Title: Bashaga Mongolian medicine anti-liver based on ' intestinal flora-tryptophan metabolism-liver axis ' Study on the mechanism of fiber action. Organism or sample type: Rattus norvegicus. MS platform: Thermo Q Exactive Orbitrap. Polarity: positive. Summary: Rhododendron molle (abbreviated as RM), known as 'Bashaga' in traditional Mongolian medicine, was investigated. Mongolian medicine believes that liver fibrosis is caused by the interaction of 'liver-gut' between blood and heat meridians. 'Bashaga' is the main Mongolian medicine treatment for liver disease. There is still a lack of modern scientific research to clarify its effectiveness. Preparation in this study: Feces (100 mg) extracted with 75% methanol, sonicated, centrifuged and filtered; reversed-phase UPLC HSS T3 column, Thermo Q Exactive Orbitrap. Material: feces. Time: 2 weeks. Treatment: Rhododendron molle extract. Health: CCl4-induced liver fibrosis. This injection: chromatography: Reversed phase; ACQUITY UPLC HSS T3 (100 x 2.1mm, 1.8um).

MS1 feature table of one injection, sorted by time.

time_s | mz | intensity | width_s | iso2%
110 | 167.9635 | 4.6e5 | 56 | -
110 | 149.9610 | 4.0e5 | 22 | -
110 | 276.1553 | 2.8e5 | 13 | -
110 | 126.9557 | 2.3e5 | 37 | -
110 | 129.0549 | 2.1e5 | 26 | -
110 | 201.1234 | 1.9e5 | 17 | -
110 | 207.9650 | 1.8e5 | 13 | -
112 | 127.9796 | 1.2e6 | 17 | -
112 | 145.9900 | 5.8e5 | 15 | -
112 | 121.0079 | 2.9e5 | 15 | -
112 | 162.9926 | 1.8e5 | 15 | -
114 | 173.9849 | 1.8e6 | 17 | -
114 | 111.0237 | 4.7e5 | 15 | -
114 | 159.0132 | 2.6e5 | 11 | -
114 | 144.9976 | 2.5e5 | 17 | -
114 | 182.0293 | 2.3e5 | 11 | -
116 | 172.9772 | 1.4e6 | 24 | -
116 | 176.9594 | 8.3e5 | 54 | -
116 | 224.9273 | 7.0e5 | 35 | -
116 | 141.9529 | 6.1e5 | 19 | -
116 | 104.9638 | 6.0e5 | 13 | -
116 | 140.9959 | 5.9e5 | 82 | -
116 | 247.9433 | 5.8e5 | 35 | -
116 | 153.9486 | 5.6e5 | 65 | -
116 | 100.9321 | 5.4e5 | 41 | -
116 | 158.9489 | 5.4e5 | 54 | -
116 | 143.9970 | 4.6e5 | 9 | -
116 | 144.9824 | 3.6e5 | 35 | -
116 | 150.9690 | 3.5e5 | 15 | -
116 | 142.9559 | 3.1e5 | 65 | -
116 | 143.9628 | 3.0e5 | 67 | -
116 | 236.8780 | 2.9e5 | 32 | -
116 | 142.9913 | 2.8e5 | 37 | -
116 | 159.9621 | 2.4e5 | 13 | -
116 | 168.0135 | 2.1e5 | 13 | -
116 | 141.9662 | 2.1e5 | 50 | -
116 | 168.9827 | 2.0e5 | 15 | -
116 | 114.9718 | 2.0e5 | 35 | -
116 | 113.9598 | 1.9e5 | 19 | -
116 | 130.9820 | 1.8e5 | 28 | -
116 | 254.8884 | 1.8e5 | 30 | -
116 | 217.0684 | 1.7e5 | 19 | -
116 | 156.9828 | 1.7e5 | 13 | -
118 | 108.9587 | 2.1e5 | 35 | -
118 | 160.9643 | 1.8e5 | 63 | -
120 | 183.0806 | 3.4e5 | 91 | -
123 | 160.9696 | 5.7e5 | 78 | -
127 | 141.9531 | 4.9e5 | 48 | -
127 | 177.9798 | 3.5e5 | 73 | -
129 | 201.9762 | 2.2e5 | 30 | -
129 | 229.9746 | 1.9e5 | 19 | -
129 | 176.1283 | 1.9e5 | 13 | -
131 | 143.9592 | 2.3e6 | 80 | -
131 | 161.9697 | 1.9e6 | 71 | -
131 | 264.8728 | 1.9e6 | 37 | -
131 | 184.0718 | 1.9e6 | 13 | -
131 | 118.9429 | 1.8e6 | 35 | -
131 | 157.9740 | 1.7e6 | 84 | 10
131 | 142.9592 | 1.6e6 | 82 | -
131 | 128.0195 | 1.2e6 | 37 | -
131 | 149.9404 | 1.1e6 | 58 | -
131 | 140.9618 | 1.0e6 | 71 | -
131 | 160.9726 | 9.1e5 | 71 | -
131 | 287.8887 | 9.0e5 | 35 | -
131 | 276.8967 | 8.9e5 | 37 | -
131 | 246.8623 | 8.1e5 | 35 | -
131 | 162.9689 | 7.6e5 | 24 | -
131 | 282.8834 | 6.0e5 | 37 | -
131 | 137.9643 | 5.7e5 | 90 | -
131 | 248.9006 | 5.3e5 | 35 | -
131 | 135.9455 | 4.9e5 | 41 | -
131 | 305.8994 | 4.9e5 | 41 | -
131 | 114.9566 | 4.8e5 | 56 | -
131 | 133.9270 | 4.7e5 | 54 | -
131 | 241.8838 | 4.7e5 | 67 | -
131 | 100.9321 | 4.6e5 | 37 | -
131 | 114.9672 | 4.6e5 | 54 | -
131 | 259.8943 | 4.6e5 | 52 | -
131 | 247.9852 | 4.5e5 | 17 | -
131 | 106.0503 | 4.2e5 | 17 | -
131 | 146.9966 | 3.1e5 | 37 | -
131 | 125.9613 | 3.1e5 | 54 | -
131 | 221.9624 | 2.9e5 | 35 | -
131 | 230.8901 | 2.9e5 | 30 | -
131 | 199.0166 | 2.5e5 | 17 | -
131 | 253.8806 | 2.5e5 | 35 | -
131 | 262.8776 | 2.4e5 | 35 | -
131 | 116.9520 | 2.4e5 | 60 | -
131 | 277.8600 | 2.4e5 | 37 | -
131 | 217.9748 | 2.4e5 | 17 | -
131 | 115.9797 | 2.3e5 | 54 | -
131 | 116.9665 | 2.1e5 | 41 | -
131 | 185.9850 | 2.0e5 | 15 | -
131 | 178.9599 | 2.0e5 | 50 | -
131 | 105.9634 | 2.0e5 | 52 | -
131 | 156.9749 | 1.9e5 | 41 | -
131 | 281.8757 | 1.8e5 | 30 | -
131 | 193.9302 | 1.8e5 | 30 | -
133 | 130.0501 | 4.2e5 | 19 | -
133 | 117.9801 | 2.6e5 | 67 | -
